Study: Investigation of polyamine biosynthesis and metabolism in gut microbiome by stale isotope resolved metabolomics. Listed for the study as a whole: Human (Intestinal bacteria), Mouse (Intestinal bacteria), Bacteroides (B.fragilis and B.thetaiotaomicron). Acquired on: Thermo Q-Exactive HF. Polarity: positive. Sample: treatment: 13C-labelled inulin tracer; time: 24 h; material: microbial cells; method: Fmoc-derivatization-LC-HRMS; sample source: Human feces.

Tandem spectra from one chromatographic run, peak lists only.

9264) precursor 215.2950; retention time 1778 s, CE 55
|m/e|int|
|:---|:---|
|53.681|956|
|55.868|679|
|65.762|729|
|70.919|734|
|78.395|844|
|113.486|999|
|148.965|937|
|168.420|830|
|169.061|958|

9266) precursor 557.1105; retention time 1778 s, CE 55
|m/e|int|
|:---|:---|
|53.047|813|
|107.953|896|
|116.933|835|
|154.919|895|
|354.280|999|

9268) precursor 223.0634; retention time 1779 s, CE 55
|m/e|int|
|:---|:---|
|52.061|759|
|66.395|999|
|68.481|671|
|72.421|796|
|120.767|860|
|135.291|886|

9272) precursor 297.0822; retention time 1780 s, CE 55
|m/e|int|
|:---|:---|
|70.883|779|
|126.106|919|
|143.066|999|
|258.899|894|

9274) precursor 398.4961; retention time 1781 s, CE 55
|m/e|int|
|:---|:---|
|81.006|756|
|188.601|927|
|213.468|937|
|232.439|999|

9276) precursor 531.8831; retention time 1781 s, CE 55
|m/e|int|
|:---|:---|
|57.154|940|
|63.827|836|
|65.063|957|
|67.280|860|
|110.107|878|
|130.404|999|
|185.429|950|
|272.345|948|
|302.173|926|

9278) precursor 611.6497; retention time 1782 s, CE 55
|m/e|int|
|:---|:---|
|154.232|779|
|203.593|900|
|237.970|889|
|240.479|844|
|336.180|913|
|362.236|999|

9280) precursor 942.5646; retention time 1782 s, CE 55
|m/e|int|
|:---|:---|
|224.239|702|
|227.275|761|
|531.594|821|
|566.531|810|
|570.195|860|
|775.621|837|
|818.994|893|
|940.709|999|
|940.906|885|

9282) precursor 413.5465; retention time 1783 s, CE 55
|m/e|int|
|:---|:---|
|58.573|899|
|58.851|871|
|70.891|913|
|77.601|926|
|110.793|903|
|115.235|999|
|134.640|953|
|226.646|931|
|240.245|933|
|351.194|901|

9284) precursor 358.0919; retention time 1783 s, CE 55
|m/e|int|
|:---|:---|
|57.025|661|
|57.055|746|
|86.004|934|
|89.009|725|
|94.068|922|
|118.071|906|
|160.054|847|
|213.251|829|
|280.009|986|
|294.023|999|

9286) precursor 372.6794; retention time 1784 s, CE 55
|m/e|int|
|:---|:---|
|52.552|640|
|53.604|727|
|67.080|714|
|122.494|851|
|137.579|759|
|255.866|999|
|275.436|710|
|336.796|759|

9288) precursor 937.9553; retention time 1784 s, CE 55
|m/e|int|
|:---|:---|
|69.069|706|
|86.404|939|
|89.209|952|
|97.241|876|
|140.781|935|
|146.635|923|
|212.162|999|
|241.666|977|
|647.250|986|

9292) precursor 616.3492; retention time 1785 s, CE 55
|m/e|int|
|:---|:---|
|59.897|716|
|138.992|816|
|456.042|944|
|478.737|995|
|607.049|999|

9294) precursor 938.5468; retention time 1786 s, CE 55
|m/e|int|
|:---|:---|
|105.940|815|
|232.015|844|
|377.779|797|
|616.528|857|
|740.776|959|
|832.277|999|

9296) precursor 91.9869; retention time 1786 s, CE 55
|m/e|int|
|:---|:---|
|56.353|906|
|58.735|999|
|59.248|841|
|60.675|976|
|68.181|902|

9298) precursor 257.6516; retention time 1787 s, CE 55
|m/e|int|
|:---|:---|
|50.599|782|
|67.563|833|
|68.890|843|
|69.078|846|
|76.212|829|
|79.823|836|
|82.929|844|
|95.362|999|
|108.731|877|
|165.512|949|

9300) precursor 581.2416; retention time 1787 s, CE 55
|m/e|int|
|:---|:---|
|59.087|845|
|104.125|824|
|104.886|834|
|174.921|999|

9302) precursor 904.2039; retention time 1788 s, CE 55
|m/e|int|
|:---|:---|
|79.149|795|
|105.809|906|
|117.583|799|
|137.352|911|
|308.437|814|
|455.984|999|

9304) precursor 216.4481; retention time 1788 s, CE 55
|m/e|int|
|:---|:---|
|57.097|729|
|70.790|869|
|77.729|999|
|78.915|946|
|81.712|993|
|184.150|852|

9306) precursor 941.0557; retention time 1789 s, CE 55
|m/e|int|
|:---|:---|
|138.141|853|
|481.141|922|
|689.048|898|
|710.063|999|

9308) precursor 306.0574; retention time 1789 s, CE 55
|m/e|int|
|:---|:---|
|58.180|780|
|65.962|842|
|77.117|892|
|80.823|987|
|108.004|978|
|171.625|993|
|247.817|927|
|282.478|999|

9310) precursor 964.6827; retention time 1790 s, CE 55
|m/e|int|
|:---|:---|
|74.991|742|
|152.066|880|
|229.175|883|
|538.125|919|
|652.767|939|
|911.981|999|

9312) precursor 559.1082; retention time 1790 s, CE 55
|m/e|int|
|:---|:---|
|52.740|660|
|54.488|703|
|57.756|699|
|73.223|918|
|122.662|838|
|152.991|814|
|302.889|999|
|446.272|884|

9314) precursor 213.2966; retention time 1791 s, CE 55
|m/e|int|
|:---|:---|
|71.343|855|
|101.293|999|
|103.242|884|
|107.611|842|

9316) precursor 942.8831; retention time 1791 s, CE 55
|m/e|int|
|:---|:---|
|83.916|628|
|144.819|795|
|253.258|839|
|578.972|793|
|845.327|999|

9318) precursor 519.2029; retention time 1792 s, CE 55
|m/e|int|
|:---|:---|
|116.095|959|
|158.198|866|
|166.202|886|
|191.954|931|
|470.917|999|

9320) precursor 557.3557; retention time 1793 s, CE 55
|m/e|int|
|:---|:---|
|50.892|679|
|59.655|686|
|87.821|805|
|99.615|757|
|140.370|794|
|179.443|888|
|265.756|961|
|297.960|999|
|323.518|812|
|344.063|878|

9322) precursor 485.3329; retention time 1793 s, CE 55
|m/e|int|
|:---|:---|
|96.995|879|
|203.787|855|
|283.913|847|
|311.189|999|
|347.785|852|

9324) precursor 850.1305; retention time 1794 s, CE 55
|m/e|int|
|:---|:---|
|290.910|857|
|352.961|777|
|387.258|976|
|574.861|999|

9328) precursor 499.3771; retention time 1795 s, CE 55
|m/e|int|
|:---|:---|
|57.074|787|
|66.007|868|
|103.141|846|
|145.923|950|
|149.952|873|
|295.002|999|

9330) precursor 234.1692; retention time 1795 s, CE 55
|m/e|int|
|:---|:---|
|62.490|879|
|63.679|876|
|63.752|874|
|73.642|853|
|145.543|999|

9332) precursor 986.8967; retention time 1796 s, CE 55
|m/e|int|
|:---|:---|
|69.801|786|
|106.177|712|
|134.624|782|
|136.242|812|
|140.218|983|
|758.836|999|

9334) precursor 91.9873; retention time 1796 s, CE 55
|m/e|int|
|:---|:---|
|51.128|688|
|57.732|963|
|64.588|859|
|67.515|975|
|81.424|999|

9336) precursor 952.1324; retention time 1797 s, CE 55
|m/e|int|
|:---|:---|
|148.876|907|
|198.967|999|
|243.728|832|
|368.743|760|
|655.639|855|
|910.830|878|

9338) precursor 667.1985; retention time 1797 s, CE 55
|m/e|int|
|:---|:---|
|81.114|721|
|197.236|863|
|357.377|999|
|359.885|888|

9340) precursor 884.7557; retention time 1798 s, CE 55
|m/e|int|
|:---|:---|
|103.016|636|
|161.011|745|
|356.787|981|
|404.780|947|
|503.032|999|

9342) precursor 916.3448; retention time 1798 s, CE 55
|m/e|int|
|:---|:---|
|65.082|755|
|271.236|793|
|356.294|839|
|363.941|934|
|382.654|814|
|415.226|932|
|428.350|798|
|485.195|999|
|613.894|957|
|702.319|999|

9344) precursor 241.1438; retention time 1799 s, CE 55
|m/e|int|
|:---|:---|
|56.413|549|
|66.600|559|
|80.474|725|
|81.543|637|
|83.326|618|
|105.995|712|
|144.040|695|
|156.444|999|

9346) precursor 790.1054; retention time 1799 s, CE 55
|m/e|int|
|:---|:---|
|76.104|779|
|120.129|832|
|156.205|887|
|319.022|873|
|345.228|859|
|451.051|999|
|497.452|987|
|618.330|884|

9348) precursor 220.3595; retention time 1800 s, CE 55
|m/e|int|
|:---|:---|
|55.859|902|
|59.279|999|
|60.456|856|
|61.616|834|
|103.876|880|
|139.079|974|
|157.095|974|
|162.391|912|
|190.657|999|

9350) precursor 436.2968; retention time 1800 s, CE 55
|m/e|int|
|:---|:---|
|53.960|750|
|68.010|705|
|71.588|843|
|90.519|863|
|113.570|857|
|249.322|798|
|288.584|847|
|302.837|792|
|374.570|999|

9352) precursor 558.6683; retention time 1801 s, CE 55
|m/e|int|
|:---|:---|
|53.060|684|
|219.981|870|
|242.922|852|
|473.449|919|
|549.177|999|

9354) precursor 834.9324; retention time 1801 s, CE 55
|m/e|int|
|:---|:---|
|213.945|794|
|224.191|676|
|432.026|999|
|433.893|714|
|799.391|852|

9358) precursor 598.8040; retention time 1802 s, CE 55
|m/e|int|
|:---|:---|
|66.085|814|
|90.051|999|
|209.768|914|
|291.121|924|
|329.239|875|

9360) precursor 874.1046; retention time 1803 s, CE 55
|m/e|int|
|:---|:---|
|75.014|846|
|96.932|799|
|145.018|784|
|217.978|881|
|228.148|999|

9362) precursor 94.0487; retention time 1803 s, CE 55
|m/e|int|
|:---|:---|
|51.293|790|
|60.616|962|
|89.671|999|

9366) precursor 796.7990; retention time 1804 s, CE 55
|m/e|int|
|:---|:---|
|91.122|749|
|92.051|853|
|252.899|820|
|493.115|866|
|515.925|999|
|537.875|816|
|631.896|928|

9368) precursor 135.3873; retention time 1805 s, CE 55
|m/e|int|
|:---|:---|
|68.053|811|
|70.683|718|
|82.124|799|
|114.733|999|

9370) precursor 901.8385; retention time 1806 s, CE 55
|m/e|int|
|:---|:---|
|66.626|776|
|84.493|999|
|88.249|830|
|133.885|869|
|153.347|851|
|159.087|908|
|218.598|887|

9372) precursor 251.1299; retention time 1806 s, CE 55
|m/e|int|
|:---|:---|
|50.803|927|
|52.113|891|
|75.612|998|
|150.495|999|

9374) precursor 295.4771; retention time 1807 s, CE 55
|m/e|int|
|:---|:---|
|51.617|679|
|53.430|764|
|56.887|718|
|57.957|859|
|59.909|890|
|64.665|780|
|97.712|999|
|194.020|866|

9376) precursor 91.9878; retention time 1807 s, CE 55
|m/e|int|
|:---|:---|
|56.256|923|
|56.669|854|
|69.243|925|
|81.135|989|
|82.617|999|

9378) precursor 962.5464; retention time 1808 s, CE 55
|m/e|int|
|:---|:---|
|70.959|781|
|163.860|742|
|585.879|999|
|590.412|952|

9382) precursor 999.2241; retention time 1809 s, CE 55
|m/e|int|
|:---|:---|
|75.962|700|
|91.988|842|
|189.801|999|
|305.137|908|
|305.883|820|
|492.479|917|

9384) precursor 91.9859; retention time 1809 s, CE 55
|m/e|int|
|:---|:---|
|55.898|837|
|56.949|765|
|67.888|843|
|70.098|805|
|71.933|939|
|76.067|855|
|78.940|779|
|80.075|799|
|87.895|905|
|91.986|999|

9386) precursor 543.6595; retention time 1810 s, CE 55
|m/e|int|
|:---|:---|
|50.254|702|
|52.380|668|
|74.850|692|
|90.234|999|
|111.652|743|
|117.788|947|
|118.415|856|
|155.496|793|
|164.201|824|
|295.359|820|

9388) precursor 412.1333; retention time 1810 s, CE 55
|m/e|int|
|:---|:---|
|75.190|809|
|82.297|877|
|91.794|892|
|109.217|785|
|118.365|790|
|152.359|890|
|170.506|849|
|187.177|798|
|277.109|999|
|348.199|838|

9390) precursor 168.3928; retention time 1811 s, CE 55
|m/e|int|
|:---|:---|
|64.179|904|
|106.323|884|
|122.180|886|
|147.805|784|
|160.914|999|

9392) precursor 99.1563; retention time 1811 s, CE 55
|m/e|int|
|:---|:---|
|51.342|681|
|57.273|733|
|61.890|848|
|62.031|679|
|74.626|655|
|91.675|999|

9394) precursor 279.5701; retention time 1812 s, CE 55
|m/e|int|
|:---|:---|
|51.214|694|
|54.038|926|
|60.490|860|
|80.167|883|
|93.476|815|
|97.477|999|
|112.803|894|
|117.653|857|
|119.967|930|
|135.261|878|

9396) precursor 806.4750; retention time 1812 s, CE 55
|m/e|int|
|:---|:---|
|76.974|697|
|77.906|711|
|112.841|864|
|165.038|836|
|427.780|924|
|511.859|866|
|517.261|858|
|597.066|999|
|765.205|929|

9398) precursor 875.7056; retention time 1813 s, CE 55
|m/e|int|
|:---|:---|
|99.070|739|
|157.878|760|
|329.317|999|
|457.116|811|
|702.057|828|

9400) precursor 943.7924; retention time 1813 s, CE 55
|m/e|int|
|:---|:---|
|170.869|978|
|371.077|933|
|445.521|867|
|467.727|866|
|471.056|825|
|567.284|999|
|674.992|880|

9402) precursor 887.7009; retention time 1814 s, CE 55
|m/e|int|
|:---|:---|
|64.312|952|
|65.152|793|
|125.512|999|
|176.860|925|
|254.129|993|

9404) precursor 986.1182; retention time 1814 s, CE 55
|m/e|int|
|:---|:---|
|86.949|721|
|447.905|763|
|571.555|999|
|670.292|863|

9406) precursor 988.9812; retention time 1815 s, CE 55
|m/e|int|
|:---|:---|
|250.082|950|
|371.222|853|
|406.189|911|
|481.020|999|

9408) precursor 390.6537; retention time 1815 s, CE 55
|m/e|int|
|:---|:---|
|79.964|766|
|96.086|848|
|101.896|999|
|125.911|838|
|131.085|826|
|222.104|820|
|236.180|834|
|300.777|846|
|302.116|966|

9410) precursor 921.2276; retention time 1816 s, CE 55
|m/e|int|
|:---|:---|
|73.096|817|
|224.140|799|
|263.176|999|
|266.160|947|
|368.804|985|

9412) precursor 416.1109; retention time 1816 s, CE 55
|m/e|int|
|:---|:---|
|56.076|863|
|248.258|899|
|267.122|852|
|278.067|999|
|322.306|978|
|383.127|968|

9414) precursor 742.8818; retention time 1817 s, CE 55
|m/e|int|
|:---|:---|
|52.969|999|
|68.927|870|
|91.988|942|
|474.368|992|

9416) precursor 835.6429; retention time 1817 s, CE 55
|m/e|int|
|:---|:---|
|182.852|952|
|282.741|812|
|334.807|999|
|391.842|964|
|614.185|928|

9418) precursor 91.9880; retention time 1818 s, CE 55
|m/e|int|
|:---|:---|
|50.352|781|
|53.135|924|
|65.740|999|
|72.570|954|
|73.800|930|
|73.916|981|
|89.452|895|

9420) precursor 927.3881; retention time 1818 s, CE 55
|m/e|int|
|:---|:---|
|207.139|999|
|262.116|876|
|397.759|782|
|406.951|791|
|415.904|893|
|775.112|889|

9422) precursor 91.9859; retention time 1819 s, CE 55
|m/e|int|
|:---|:---|
|55.847|859|
|61.830|816|
|64.123|840|
|64.636|831|
|68.733|958|
|79.030|869|
|83.910|999|
|90.431|941|

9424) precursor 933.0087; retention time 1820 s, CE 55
|m/e|int|
|:---|:---|
|84.007|935|
|96.935|888|
|237.758|811|
|708.523|999|
|724.331|893|

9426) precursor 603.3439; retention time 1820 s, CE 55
|m/e|int|
|:---|:---|
|62.641|854|
|63.841|801|
|65.161|887|
|65.316|819|
|77.464|999|
|117.560|993|
|136.340|907|
|153.378|875|
|157.212|876|
|255.813|915|

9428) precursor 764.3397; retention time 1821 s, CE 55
|m/e|int|
|:---|:---|
|148.952|904|
|225.993|851|
|292.164|886|
|412.721|999|
|417.866|941|

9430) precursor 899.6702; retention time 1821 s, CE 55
|m/e|int|
|:---|:---|
|70.090|858|
|250.913|999|
|258.319|846|
|360.326|907|
|637.463|898|

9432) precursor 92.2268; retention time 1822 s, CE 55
|m/e|int|
|:---|:---|
|51.725|882|
|55.298|847|
|59.784|958|
|69.702|924|
|70.056|847|
|77.294|897|
|83.523|999|

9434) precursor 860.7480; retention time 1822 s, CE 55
|m/e|int|
|:---|:---|
|200.883|999|
|225.267|969|
|267.201|909|
|454.531|907|
|688.102|982|

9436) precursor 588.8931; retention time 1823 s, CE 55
|m/e|int|
|:---|:---|
|52.116|720|
|54.277|821|
|58.628|930|
|71.271|764|
|88.326|999|
|264.476|964|

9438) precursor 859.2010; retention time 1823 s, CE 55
|m/e|int|
|:---|:---|
|72.046|772|
|112.084|845|
|201.910|782|
|203.784|737|
|596.564|852|
|634.026|870|
|690.333|876|
|713.160|999|

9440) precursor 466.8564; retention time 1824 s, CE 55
|m/e|int|
|:---|:---|
|50.534|715|
|53.347|711|
|62.084|783|
|62.650|845|
|121.091|872|
|143.422|999|
|166.545|885|

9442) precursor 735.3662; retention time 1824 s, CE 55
|m/e|int|
|:---|:---|
|52.180|837|
|53.842|676|
|55.836|747|
|72.817|678|
|86.609|999|
|93.890|818|
|99.251|863|
|124.258|866|
|129.059|734|
|205.073|862|

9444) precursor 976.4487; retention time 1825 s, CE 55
|m/e|int|
|:---|:---|
|88.012|702|
|188.202|776|
|437.876|947|
|694.052|864|
|735.718|835|
|872.282|999|

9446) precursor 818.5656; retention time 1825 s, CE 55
|m/e|int|
|:---|:---|
|60.157|939|
|69.303|794|
|70.233|937|
|74.495|815|
|80.595|790|
|95.549|940|
|115.269|999|
|136.758|820|
|219.963|865|
|763.997|989|

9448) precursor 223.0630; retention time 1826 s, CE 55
|m/e|int|
|:---|:---|
|54.051|758|
|60.042|789|
|90.908|999|
|171.184|773|

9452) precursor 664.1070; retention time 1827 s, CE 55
|m/e|int|
|:---|:---|
|55.926|942|
|93.028|946|
|191.149|999|
|336.391|901|

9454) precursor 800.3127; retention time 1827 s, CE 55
|m/e|int|
|:---|:---|
|65.881|764|
|105.861|796|
|242.960|790|
|563.712|923|
|760.966|999|

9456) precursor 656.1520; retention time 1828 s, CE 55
|m/e|int|
|:---|:---|
|66.023|918|
|96.038|999|
|103.916|979|
|113.023|985|

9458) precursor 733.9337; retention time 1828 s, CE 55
|m/e|int|
|:---|:---|
|91.987|999|
|93.978|754|
|93.985|863|
|102.850|866|
|731.048|984|

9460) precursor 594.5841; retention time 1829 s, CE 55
|m/e|int|
|:---|:---|
|71.976|743|
|102.094|740|
|123.899|761|
|320.238|805|
|462.875|999|
|520.310|793|

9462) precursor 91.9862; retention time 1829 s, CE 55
|m/e|int|
|:---|:---|
|64.894|844|
|66.145|999|
|79.498|886|
|80.406|881|

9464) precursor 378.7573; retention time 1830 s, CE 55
|m/e|int|
|:---|:---|
|56.312|843|
|56.764|861|
|57.676|898|
|60.875|945|
|64.741|865|
|85.387|999|
|88.745|934|
|212.189|949|
|259.089|925|
|355.154|972|

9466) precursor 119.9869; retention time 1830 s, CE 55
|m/e|int|
|:---|:---|
|51.760|773|
|61.808|753|
|62.538|930|
|75.234|999|
|86.303|779|
|95.923|981|

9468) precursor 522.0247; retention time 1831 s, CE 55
|m/e|int|
|:---|:---|
|64.043|648|
|72.514|729|
|137.716|999|
|302.022|765|
|310.097|986|

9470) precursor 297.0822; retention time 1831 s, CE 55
|m/e|int|
|:---|:---|
|57.084|896|
|66.902|846|
|95.887|999|
|148.881|935|

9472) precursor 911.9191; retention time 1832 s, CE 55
|m/e|int|
|:---|:---|
|113.843|808|
|120.915|813|
|232.964|839|
|393.912|832|
|603.368|999|

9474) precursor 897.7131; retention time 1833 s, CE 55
|m/e|int|
|:---|:---|
|87.930|715|
|87.936|766|
|108.981|778|
|181.921|741|
|298.271|999|
|332.936|857|
|469.494|958|
|502.222|789|
|753.683|965|

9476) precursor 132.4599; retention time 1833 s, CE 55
|m/e|int|
|:---|:---|
|98.225|959|
|104.898|999|

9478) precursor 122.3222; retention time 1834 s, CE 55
|m/e|int|
|:---|:---|
|58.156|658|
|67.891|934|
|85.960|999|
|112.738|885|

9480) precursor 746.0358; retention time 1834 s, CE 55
|m/e|int|
|:---|:---|
|52.031|782|
|91.053|841|
|193.209|944|
|198.147|999|

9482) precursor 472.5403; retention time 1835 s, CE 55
|m/e|int|
|:---|:---|
|65.662|838|
|85.967|811|
|103.039|837|
|123.518|886|
|131.288|881|
|176.330|858|
|192.559|822|
|342.599|837|
|358.831|999|

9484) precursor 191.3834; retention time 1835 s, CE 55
|m/e|int|
|:---|:---|
|58.592|758|
|75.674|997|
|89.006|898|
|115.222|999|

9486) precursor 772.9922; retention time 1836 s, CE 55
|m/e|int|
|:---|:---|
|84.199|864|
|128.953|999|
|218.868|898|
|246.537|945|
|264.723|988|

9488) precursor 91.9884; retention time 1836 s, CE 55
|m/e|int|
|:---|:---|
|52.026|946|
|56.541|857|
|79.091|999|
|80.463|911|
|81.412|898|

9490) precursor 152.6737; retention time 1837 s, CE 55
|m/e|int|
|:---|:---|
|60.018|861|
|65.889|808|
|69.170|872|
|72.351|877|
|100.901|890|
|108.207|968|
|141.734|999|

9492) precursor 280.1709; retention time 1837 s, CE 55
|m/e|int|
|:---|:---|
|51.787|760|
|62.241|709|
|72.966|790|
|72.970|756|
|79.199|771|
|81.234|801|
|141.466|773|
|258.678|999|

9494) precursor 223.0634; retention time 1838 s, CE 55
|m/e|int|
|:---|:---|
|70.892|954|
|76.020|886|
|85.986|857|
|98.901|999|
|108.006|976|
|108.984|892|

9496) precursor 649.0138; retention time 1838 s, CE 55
|m/e|int|
|:---|:---|
|59.938|704|
|72.992|771|
|80.036|811|
|219.239|999|
|437.232|956|
|612.527|967|

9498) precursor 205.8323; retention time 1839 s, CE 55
|m/e|int|
|:---|:---|
|74.295|785|
|77.434|999|
|77.693|788|
|80.116|718|
|81.894|849|
|85.591|835|
|151.025|955|
|189.683|859|

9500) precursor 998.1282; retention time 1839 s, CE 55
|m/e|int|
|:---|:---|
|198.768|869|
|567.276|999|
|671.542|810|
|796.166|837|

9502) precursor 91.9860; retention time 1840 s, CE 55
|m/e|int|
|:---|:---|
|56.284|882|
|58.999|869|
|64.195|938|
|64.511|982|
|68.212|999|

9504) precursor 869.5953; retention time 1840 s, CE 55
|m/e|int|
|:---|:---|
|236.959|999|
|265.136|930|
|717.065|969|
|806.056|939|

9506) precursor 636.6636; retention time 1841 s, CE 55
|m/e|int|
|:---|:---|
|51.755|696|
|52.077|738|
|58.223|860|
|69.659|854|
|84.671|850|
|617.419|999|

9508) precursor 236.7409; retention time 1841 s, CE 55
|m/e|int|
|:---|:---|
|57.880|757|
|73.773|894|
|100.734|926|
|101.636|763|
|158.355|795|
|174.149|999|
|199.951|929|
|222.487|993|

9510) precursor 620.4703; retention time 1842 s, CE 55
|m/e|int|
|:---|:---|
|71.932|687|
|71.970|769|
|285.759|865|
|400.316|818|
|533.537|999|

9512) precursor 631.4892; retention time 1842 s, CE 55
|m/e|int|
|:---|:---|
|109.145|851|
|334.034|999|
|459.777|933|
|469.403|969|
